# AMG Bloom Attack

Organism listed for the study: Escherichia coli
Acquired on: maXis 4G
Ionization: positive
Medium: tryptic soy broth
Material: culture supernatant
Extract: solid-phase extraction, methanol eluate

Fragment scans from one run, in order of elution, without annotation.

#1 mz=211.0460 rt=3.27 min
   mass/charge     norm. int.
       84.0029             29
       84.9186             24
       86.0566            142
       94.0172             21
       98.0157            169
       98.9329             21
      110.9909             27
      114.0402             97
      135.0525             33
      138.9673             29
      148.0058             26
      149.8705             20
      154.0020             73
      164.0249             26
      165.9223             27
      166.0439             36
      167.0771             29
      183.0242             22
      183.0632             87
      185.0802             22
      207.9544             23
      211.0456           1000

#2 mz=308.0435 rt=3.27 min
   mass/charge     norm. int.
       86.0553             83
       91.0128            101
      106.0296             56
      118.0103             72
      120.0237            105
      122.9855            192
      123.9738             50
      127.0499            136
      130.9974             52
      136.0123            552
      137.0178             48
      146.9773             87
      153.9910             78
      157.9858             60
      164.9779            430
      165.9803             50
      172.0071             64
      181.0522             52
      181.9963           1000
      183.0009             52
      281.0563             93
      306.0712             81

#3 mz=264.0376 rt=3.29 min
   mass/charge     norm. int.
       99.0341            129
      103.0068             37
      120.0243           1000
      121.0265             63
      148.9925             32
      166.0088            873
      167.0112             97

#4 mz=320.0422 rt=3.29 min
   mass/charge     norm. int.
       74.9901            117
      116.0164            222
      130.9550             70
      146.0011            200
      146.9890            105
      148.9622            134
      165.9756            792
      180.0831             51
      180.0975             80
      183.0696             50
      191.9873            298
      192.9931             69
      210.0896            179
      219.9706             95
      230.9799             59
      231.0153             51
      255.9810             52
      256.0718           1000
      257.0732            146
      287.0172            540
      315.0001            167
      316.0019             68

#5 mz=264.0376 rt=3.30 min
   mass/charge     norm. int.
       99.0333            117
      103.0051             32
      120.0248            898
      121.0083             31
      121.0265             52
      166.0094           1000
      167.0120            125

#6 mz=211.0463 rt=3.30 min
   mass/charge     norm. int.
       86.0567             85
       98.0171             69
      114.0349             23
      128.9657             38
      134.0226             20
      138.0672             16
      139.0530             26
      143.9274             19
      154.0021             20
      180.9880             42
      182.0309             27
      183.0346             19
      183.0643            147
      184.0102             28
      185.0808             18
      195.9689             24
      211.0480           1000

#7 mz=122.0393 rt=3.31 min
   mass/charge     norm. int.
      103.0083             87
      105.0213           1000
      106.0240            138
      112.9079             70
      122.0384            189

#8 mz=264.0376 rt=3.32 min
   mass/charge     norm. int.
       86.0565            100
       99.0346            113
      103.0142             77
      107.0004            127
      108.0389            113
      110.0183            118
      120.0274            575
      121.0296             81
      144.0123            145
      149.0365             91
      161.9306             95
      166.0097           1000
      181.0083            145
      207.9917             77
      209.9502             81
      214.9678            149
      219.9771             81
      226.9419            109
      235.0743            109
      240.9423             86
      247.0563            122
      261.9896            231

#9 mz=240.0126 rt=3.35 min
   mass/charge     norm. int.
       82.0275             55
       82.9960             74
       95.9981             47
      110.0100             61
      141.9821             96
      152.0379            424
      154.9815             50
      158.0317             88
      189.9716             66
      194.9667             58
      197.9657             47
      198.0180           1000
      199.0252            289
      201.9561             63
      221.9841             61
      223.0321             69

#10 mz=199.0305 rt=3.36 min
   mass/charge     norm. int.
       74.8949             23
       80.0106             31
       83.0101             27
       91.0162             20
      108.0149             20
      121.0204            100
      124.0610             36
      138.8721             12
      139.0225             61
      142.9971             16
      143.0205             22
      157.0113             18
      158.0220             27
      159.0292             28
      164.9262             22
      170.9961             28
      176.9786             35
      182.0099             27
      183.0061             40
      199.0316           1000

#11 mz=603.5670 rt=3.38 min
   mass/charge     norm. int.
       86.0560            154
      101.0246             96
      120.0240            118
      136.0136            170
      154.0516            322
      182.0332            109
      199.0145             71
      226.9986            191
      229.0120             82
      230.0100            522
      253.0784            101
      281.0562            109
      337.0683            133
      342.0229            151
      344.0246           1000
      345.0227            138
      365.0497            148
      368.0608             76
      455.0549            177
      456.0575             76
      583.0567            445
      584.0618            175

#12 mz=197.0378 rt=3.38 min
   mass/charge     norm. int.
       79.0174             90
       91.0139             52
       98.0063             76
      108.0138            121
      109.0270             62
      110.0127             76
      121.0211            187
      123.0224             66
      124.0468             90
      129.0128             97
      139.0223            118
      140.0073             93
      141.0766             76
      141.9989            104
      152.0349            156
      153.9969            100
      169.0176            125
      178.0468             86
      179.0506             66
      182.0034            100
      197.0351           1000

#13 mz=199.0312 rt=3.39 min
   mass/charge     norm. int.
      108.0181            128
      121.0008             37
      121.0217             43
      124.0555             57
      128.8908             54
      139.0237             44
      142.9470             29
      144.9670             72
      150.9989             29
      162.0000             60
      168.9676             38
      171.0057             44
      174.8512             32
      176.8922             67
      176.9721             55
      199.0315           1000

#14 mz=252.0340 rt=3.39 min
   mass/charge     norm. int.
       84.0040             91
      123.0353            858
      130.0045           1000
      131.0124             62
      179.0343             56
      184.0292             67
      185.0031             62
      192.9244             91
      221.0190             48
      223.0412             51
      252.0371            665

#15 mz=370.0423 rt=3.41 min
   mass/charge     norm. int.
       86.0572            189
      159.9779             97
      177.9792            541
      183.0650            229
      184.0672             42
      187.9587             81
      205.9616            342
      206.9670             36
      211.0518             71
      216.9779             30
      229.0501            733
      230.0564             59
      273.0104           1000
      274.0124            129
      300.9928            865
      301.9978            126

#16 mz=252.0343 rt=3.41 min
   mass/charge     norm. int.
       86.0551             74
      108.0168            105
      123.0358            722
      124.0271             89
      129.9731             62
      130.0043           1000
      136.9483             71
      141.0352             52
      180.9958            102
      181.0180             56
      207.0213             59
      221.9365             80
      222.9775             59
      233.0481             40
      234.0385             59
      252.0341            917

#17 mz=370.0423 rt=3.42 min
   mass/charge     norm. int.
       86.0569            156
      159.9766            177
      177.9804            391
      178.9828             93
      183.0654            210
      184.0664             32
      187.9613             69
      205.9616            330
      206.9623             37
      211.0496             70
      229.0506            654
      230.0521             87
      242.0277             31
      273.0100           1000
      274.0128            170
      300.9920            592
      301.9949            100

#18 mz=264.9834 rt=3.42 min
   mass/charge     norm. int.
      106.9971             94
      120.0158             60
      140.9635             67
      149.8971             70
      156.8647             74
      156.9326             74
      163.9986             67
      167.9891             57
      172.9974             67
      192.9944             57
      194.9357             74
      206.9436             60
      214.8621            107
      214.9215             77
      219.0820             84
      220.0255             43
      260.9992            130
      263.0309            104
      264.9851           1000

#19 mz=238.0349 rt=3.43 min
   mass/charge     norm. int.
       91.0124             64
       95.0412            124
      105.8855             56
      108.0284             79
      109.0168            117
      109.0449             94
      110.0006            105
      119.0319            184
      120.0244            120
      121.0339            128
      137.0358             94
      137.0525             68
      148.0061            173
      158.9166            105
      162.0225            132
      163.0189             56
      165.0320             60
      178.0416           1000
      193.0739            139
      195.0127             86
      213.9649            105
      238.0345            654

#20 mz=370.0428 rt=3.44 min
   mass/charge     norm. int.
       86.0571            312
      107.9739             68
      113.0097             68
      131.9961            115
      144.0231             96
      177.9794            363
      178.9817            115
      183.0635            241
      184.0768             87
      187.9594            141
      205.9586            333
      206.9637             94
      211.0433             87
      229.0514            925
      230.0565             82
      244.9380             82
      255.0106             80
      273.0100           1000
      298.0066             68
      300.9930            824
      302.0170            103
      351.0302             80

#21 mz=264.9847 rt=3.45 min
   mass/charge     norm. int.
      118.0131             55
      123.9639             65
      141.9542             61
      152.9801             61
      153.0333             71
      157.0650             61
      160.9023             68
      166.0084             97
      170.8861            107
      187.0403            120
      193.0002            120
      195.9981             68
      210.0171             61
      219.0544             68
      240.9294             74
      248.0106             39
      250.9271            104
      255.0375             65
      259.9839             74
      263.0415             61
      264.9831           1000

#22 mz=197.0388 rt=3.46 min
   mass/charge     norm. int.
       86.0542             98
       96.0344            113
       98.0172            102
      115.0027             95
      123.0627             98
      124.0518            193
      128.8921             84
      141.0776             65
      143.9737             95
      153.9756             65
      169.0565            218
      179.0320             91
      180.0240             98
      182.9948             80
      197.0388           1000

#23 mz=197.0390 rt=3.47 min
   mass/charge     norm. int.
       98.0149             54
      121.0204             65
      124.0527             49
      140.8913             46
      141.0718             98
      150.0237             46
      152.9961             87
      154.0029             60
      156.9458             57
      160.9609             51
      161.0546             70
      169.0508            141
      170.0222             49
      174.8919             41
      179.9857             49
      183.0076             54
      184.0021             89
      197.0383           1000

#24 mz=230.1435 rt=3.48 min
   mass/charge     norm. int.
      100.9691            115
      102.8825             44
      116.9772             85
      139.9613             71
      154.9927             95
      166.8722             71
      172.9254             54
      179.9822            108
      181.0126            237
      182.1645             41
      212.0107             58
      212.1102             75
      215.9624             47
      230.1432           1000

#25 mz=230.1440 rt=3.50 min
   mass/charge     norm. int.
       84.0478             76
       86.0543             72
      105.0207             84
      121.0185            148
      125.0102             89
      130.0048             55
      151.0314             76
      172.9694             68
      172.9940            105
      181.0129            105
      193.9096            114
      201.9948            101
      211.9689            156
      214.0147            105
      224.9355            131
      230.1422           1000

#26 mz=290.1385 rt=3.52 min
   mass/charge     norm. int.
       86.0563             57
       88.0349             70
      110.0228             54
      116.9905             46
      118.0270             72
      119.0345             34
      122.0292             48
      147.9282             33
      172.0118             38
      184.9040             25
      210.1346             44
      224.0202             43
      242.0345             21
      242.0608             34
      242.0788             56
      242.1408            443
      243.1412             54
      246.9384             39
      252.0344             28
      286.0709             43
      288.0444             48
      290.1369           1000

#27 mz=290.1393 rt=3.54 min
   mass/charge     norm. int.
       88.0321            104
       93.0013             65
      116.0127            127
      116.0320             55
      118.0328            171
      119.0338             52
      130.9986             65
      136.9765             75
      178.0497             75
      180.9518             99
      212.9410             65
      236.9980             91
      242.1378            358
      242.8287             88
      251.0355            122
      254.0728             55
      265.9638             70
      272.1423             62
      273.2885             73
      288.0362             57
      288.1288            120
      290.1404           1000

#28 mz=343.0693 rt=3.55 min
   mass/charge     norm. int.
       81.0321            135
       86.0561            740
      112.0325            117
      118.0306           1000
      131.0297            161
      132.0419            727
      137.0118            161
      157.9851            126
      161.0033            170
      179.9911            161
      180.8078            135
      184.0505            296
      185.0530            184
      198.0586            978
      199.0845            144
      218.9933            211
      229.0483            413
      240.1485            117
      258.0592            139
      279.0420            117
      295.9705            126
      329.0200            117

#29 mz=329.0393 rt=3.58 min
   mass/charge     norm. int.
       93.9875             41
      120.0248             42
      148.0089            917
      149.0130            110
      166.9320             37
      208.0020            495
      209.0067             92
      219.8767             30
      298.3186             34
      329.0379           1000

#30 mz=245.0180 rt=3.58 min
   mass/charge     norm. int.
      100.9463            102
      103.0107            115
      120.0252            217
      128.8965            106
      142.8432            115
      152.9985             75
      154.0023            217
      155.0694            146
      161.0694            164
      182.0166            128
      184.9205             80
      186.9199             66
      201.0228            102
      202.9299             84
      211.9668            137
      217.0401            142
      220.8815             80
      231.0167            115
      243.0531             75
      245.0162           1000

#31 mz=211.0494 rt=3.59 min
   mass/charge     norm. int.
       84.9204             42
       86.0552            132
       87.0606             84
       96.0258             37
       98.0023             64
       99.0188             46
      111.0065             42
      122.0241            262
      124.9634             70
      126.0228             55
      132.9279             44
      138.0669            101
      153.9929             38
      154.0089             31
      154.0387             86
      155.0832             35
      164.9346             31
      169.8722             38
      183.0701            183
      184.0630             44
      192.9847             57
      211.0471           1000

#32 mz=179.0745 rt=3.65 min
   mass/charge     norm. int.
       82.0276             16
      105.0215             22
      121.0248             26
      122.0297            139
      123.0074             24
      123.0362            429
      124.0302             23
      130.9514             25
      136.0370             26
      137.9454             30
      140.8839             19
      144.9917             15
      148.0117             38
      148.9576             35
      152.0662             28
      155.9964             22
      168.8512             20
      174.9996             44
      179.0745           1000

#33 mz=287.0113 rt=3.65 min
   mass/charge     norm. int.
      108.0343             56
      110.0230             83
      116.0187             40
      130.0078            129
      143.0097             39
      145.0264             40
      146.0013             42
      161.0038             69
      165.9085             46
      169.9072             49
      198.0270             60
      199.0012             86
      214.0228             51
      214.9172             49
      220.9733             51
      229.0393             56
      242.0284             51
      244.9860            104
      252.9740             58
      261.8721             46
      280.0279             92
      287.0106           1000

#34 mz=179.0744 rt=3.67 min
   mass/charge     norm. int.
       97.0328             16
      101.9364             16
      121.0139             14
      121.0267             22
      122.0001             17
      122.0307            119
      122.9982             25
      123.0368            287
      124.0380             16
      125.9617             17
      135.0284             21
      151.0535             14
      153.9840             15
      158.9024             20
      164.0582             20
      165.9995             21
      167.0179             16
      175.9607             22
      176.0229             19
      179.0743           1000

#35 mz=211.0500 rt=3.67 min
   mass/charge     norm. int.
       84.9218             25
       86.0065             43
       86.0579             46
       98.0155             90
      115.0378             28
      129.0118             31
      131.0098             20
      132.9682             25
      139.0105             20
      150.8693             21
      154.0044             33
      165.9262             26
      169.0174             23
      171.0120             21
      175.9499             42
      183.0695             51
      191.9836             28
      192.9880             19
      196.0083             26
      197.0242             27
      200.0095             29
      211.0503           1000

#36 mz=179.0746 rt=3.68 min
   mass/charge     norm. int.
       79.0129             46
       84.9803             39
      105.0154             25
      109.0281             33
      116.9678             41
      121.0261             13
      122.0288            104
      123.0362            342
      136.9977             24
      137.0152             27
      137.9214             24
      153.0564             21
      153.0759             39
      153.9970             30
      154.8725             52
      156.9099             22
      161.9858             25
      179.0746           1000

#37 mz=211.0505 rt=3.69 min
   mass/charge     norm. int.
       76.8936             35
       82.0280             27
       86.0577            185
       98.0144             81
      114.0377             33
      135.9872             32
      138.0667             34
      143.0096             34
      154.0016             51
      155.0893             21
      166.9861             16
      172.8847             35
      175.0671             23
      182.9967             21
      183.0818             49
      190.9354             24
      192.0127             17
      211.0515           1000

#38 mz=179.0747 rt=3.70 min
   mass/charge     norm. int.
      105.0257            122
      108.9085             64
      110.9158             61
      121.0147             41
      122.0278            203
      123.0363            151
      125.0398             70
      130.8964             90
      134.9565             58
      135.0039             99
      138.9418             58
      149.9571             90
      151.0547             73
      162.0511             64
      179.0747           1000

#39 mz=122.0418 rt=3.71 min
   mass/charge     norm. int.
       79.0154             75
       90.8945             72
       99.9803             88
      103.0055            104
      105.0232           1000
      106.0259             78
      122.0389            260

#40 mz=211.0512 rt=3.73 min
   mass/charge     norm. int.
       82.9757             31
       86.0375             50
       86.0589             78
       97.0223             52
       98.0156            176
       99.0201             50
      112.9448             71
      114.0388             71
      114.1118             61
      122.0378             38
      135.0311             34
      154.0044            157
      154.0357             21
      155.0813             92
      156.0896             31
      166.0357             33
      166.9917             36
      175.0649             50
      211.0500           1000

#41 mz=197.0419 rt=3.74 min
   mass/charge     norm. int.
       74.8988             42
       84.0164             54
       84.9242             68
       98.0170             86
      100.0306             52
      108.0196             42
      113.0212             54
      126.0250             42
      127.9649             58
      141.0751            103
      142.8934             36
      151.0545             36
      152.9953             52
      154.0045            141
      161.9099             58
      165.9804             66
      168.9999             46
      169.0638            169
      180.0277             36
      182.0370             70
      192.9231             66
      197.0416           1000

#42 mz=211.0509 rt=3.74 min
   mass/charge     norm. int.
       84.9224             59
       86.0584            345
       98.0029             72
      104.9861             59
      127.0362             65
      138.0668             98
      147.9046             46
      150.0380             72
      153.0345             48
      154.0026            158
      155.0820            113
      167.0510             78
      168.9964             46
      183.0668            197
      192.9881             52
      194.0740             52
      199.0215             56
      211.0533           1000

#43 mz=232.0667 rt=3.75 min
   mass/charge     norm. int.
       86.0214             52
       91.0128             69
       98.0166            130
      109.0484             75
      119.0313            418
      126.0498             75
      159.0277             49
      165.0867             81
      178.9890             72
      211.0035             86
      219.9122             46
      232.0683           1000

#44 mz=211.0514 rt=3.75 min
   mass/charge     norm. int.
       84.9211             18
       86.0594            201
       98.0164             34
      114.0567             49
      122.0322             39
      125.9236             24
      135.0600             20
      148.0126             42
      149.9870             24
      152.9979             36
      153.9824             41
      154.0112             42
      155.9079             29
      156.9861             41
      166.0359             31
      172.8957             32
      183.0678            105
      194.0311             27
      211.0509           1000

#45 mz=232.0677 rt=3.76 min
   mass/charge     norm. int.
       84.9316             61
       98.0171             34
       98.9436             45
      101.0132             52
      119.0105             66
      119.0342            180
      120.0336             70
      126.0362             59
      131.0229             64
      167.8765             52
      232.0681           1000

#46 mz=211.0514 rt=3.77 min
   mass/charge     norm. int.
       84.9238             51
       85.8649             30
       86.0586            195
       98.0171             73
      108.9458             22
      111.9785             36
      127.0247             30
      129.8767             40
      132.9038             16
      138.0533             42
      143.9339             30
      149.8761             43
      151.9615             27
      152.9900             35
      154.0061             84
      155.0875             43
      167.0441             36
      183.0653             81
      184.0734             36
      193.0123             34
      209.0384             30
      211.0505           1000

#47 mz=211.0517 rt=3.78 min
   mass/charge     norm. int.
       84.9147             26
       86.0559            120
       98.0177             49
      111.9754             33
      114.0402             45
      123.0351             48
      125.0517             31
      129.9218             26
      131.8711             35
      138.0467             26
      138.0690             29
      139.9869             26
      150.9935             30
      153.9779             43
      154.0045             45
      155.0844             29
      167.0821             33
      183.0684             89
      185.0561             29
      186.9141             37
      192.0271             33
      211.0522           1000

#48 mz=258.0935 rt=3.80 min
   mass/charge     norm. int.
       86.0201             36
       86.0591            418
       87.0399             44
       87.0615             81
      109.0514             60
      127.0552            201
      132.0200             32
      132.0439           1000
      154.0106             32
      154.8645             31
      155.0766             31
      161.0063             90
      173.9426             30
      212.1088             89
      218.9321             32
      238.8743             31
      240.0908             43

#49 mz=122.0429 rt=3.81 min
   mass/charge     norm. int.
       90.9075             43
      105.0016             75
      105.0243           1000

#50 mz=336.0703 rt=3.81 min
   mass/charge     norm. int.
       85.0640             45
       87.0623             32
       91.0122             38
       95.0404             32
      118.9968            167
      122.9929            189
      126.9811             34
      135.9087             36
      136.0154            784
      146.9795             36
      154.0082             32
      155.0750             96
      164.9827            300
      175.9724             30
      182.0012           1000
      218.0012             46
      238.0490             32
      290.0119             48
      290.0804             37
      292.9455             54
      319.0308             31
      330.7538             40

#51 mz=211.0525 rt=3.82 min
   mass/charge     norm. int.
       86.0569            154
       97.9506             40
       98.0170             90
      113.0251            102
      114.0395             35
      122.9923             56
      127.0560             67
      138.9658             58
      139.0672             61
      154.0019             63
      157.9786             44
      176.0153             40
      176.9284             38
      181.0993             38
      183.0671            115
      187.0082             46
      187.9765             36
      205.9657             40
      211.0517           1000

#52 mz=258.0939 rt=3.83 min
   mass/charge     norm. int.
       86.0591           1000
       87.0619             67
      109.0191             32
      109.0531             32
      127.0567            307
      132.0449            962
      133.0419             32
      155.0711             33
      167.9451             35
      171.0111             33
      212.1067             64
      235.9022             33
      239.9017             33
      258.0962             78

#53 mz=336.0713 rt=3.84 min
   mass/charge     norm. int.
       85.0619            225
       86.0590            142
       89.0166            108
      107.0048            108
      118.9984            417
      120.9274            113
      122.9886            422
      136.0162            681
      137.0033            123
      143.0551            127
      155.0708            127
      155.0909            216
      164.9814            485
      182.0029           1000
      223.0102            113
      248.9692            147
      252.9437            132
      284.9833            113
      305.8897            123
      312.9878            172
      320.9986            113
      330.9668            108

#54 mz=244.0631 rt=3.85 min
   mass/charge     norm. int.
       97.9619            109
       98.0169           1000
       99.0180             87
      119.0329             83
      120.0310            265
      121.0345             74
      130.0208            187
      130.9474            143
      138.0020             96
      138.0331            122
      148.9528            143
      154.0087            152
      159.0476            387
      165.9221            113
      172.9031             83
      185.9747             78
      204.9038             96
      217.0384            100
      224.8951            126
      226.0769             83
      237.8878            148
      244.0662            583

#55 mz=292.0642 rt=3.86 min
   mass/charge     norm. int.
      120.0286           1000
      121.0310            100
      127.0551             55
      165.9834             47
      166.0148            963
      167.0181            141
      292.0629             43

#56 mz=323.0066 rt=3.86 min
   mass/charge     norm. int.
      113.0034             40
      123.0656             37
      147.0105             31
      158.8603             31
      174.0178             32
      178.0049             39
      194.9411             42
      201.9456             43
      207.9843             29
      211.0560             26
      223.0302             29
      234.9664             23
      236.0453             35
      248.9388             31
      251.0180            103
      267.9334             20
      274.7841             31
      305.9656             35
      305.9915             46
      320.9099             22
      321.0846             40
      323.0071           1000

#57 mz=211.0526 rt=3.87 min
   mass/charge     norm. int.
       84.0082             24
       86.0390             35
       86.0580            275
       95.0164             57
       98.0167             92
      114.0390            137
      120.0290             53
      126.0770             51
      130.9354             53
      132.9132             57
      137.0468             41
      140.0467             51
      141.8946             24
      144.0146             24
      166.0461             49
      168.8693             35
      180.0076             37
      183.0751            100
      186.9009             51
      191.0485             67
      211.0530           1000

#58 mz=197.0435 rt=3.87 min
   mass/charge     norm. int.
       98.0150            179
       98.0252            194
       99.0160            139
      110.9242             56
      113.0186            115
      151.0874             91
      151.9141             71
      154.0044            194
      169.0605            282
      170.0578            202
      180.0242             95
      195.0279            119
      197.0445           1000

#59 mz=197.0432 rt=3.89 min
   mass/charge     norm. int.
      105.0235             46
      117.8841             42
      124.0627             59
      153.1058             37
      154.0082            116
      156.9075             39
      169.0560             83
      173.0057             61
      197.0440           1000

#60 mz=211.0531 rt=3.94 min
   mass/charge     norm. int.
       84.0445             40
       84.9222             47
       86.0563            130
       98.0190            170
      110.0225             53
      114.0370             42
      115.9068             42
      130.0100             49
      138.0539            137
      139.9883             51
      154.0087             95
      154.0400             49
      155.0883             93
      166.9393             51
      168.0628             42
      171.9188             63
      181.0221             42
      183.0657             58
      196.1608             65
      211.0519           1000

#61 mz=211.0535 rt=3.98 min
   mass/charge     norm. int.
       86.0602            316
       98.0188            153
      114.0395             49
      125.9347             45
      126.0246             28
      127.0306             35
      129.8766             39
      138.0643             63
      151.9931             49
      154.0058            104
      160.0248             43
      167.0777             55
      168.8734             47
      183.0699            224
      194.0341             41
      196.0238             33
      211.0546           1000

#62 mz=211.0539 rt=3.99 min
   mass/charge     norm. int.
       86.0593            207
       87.0639             27
       87.9867             44
       98.0098             39
      114.0419             18
      115.0358             28
      135.9542             34
      137.0122             19
      138.0670             18
      153.9980             27
      167.0824             24
      170.9653             40
      183.0466             21
      183.0685             71
      185.0571             28
      187.0011             44
      204.9085             46
      205.8422             26
      211.0537           1000

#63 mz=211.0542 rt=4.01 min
   mass/charge     norm. int.
       84.9223             33
       86.0593            128
       98.0176            125
      127.0233             39
      128.9302             47
      138.0719            104
      143.9401             42
      154.0056             38
      165.0328             39
      183.0666             44
      184.9868             20
      208.8828             17
      211.0533           1000
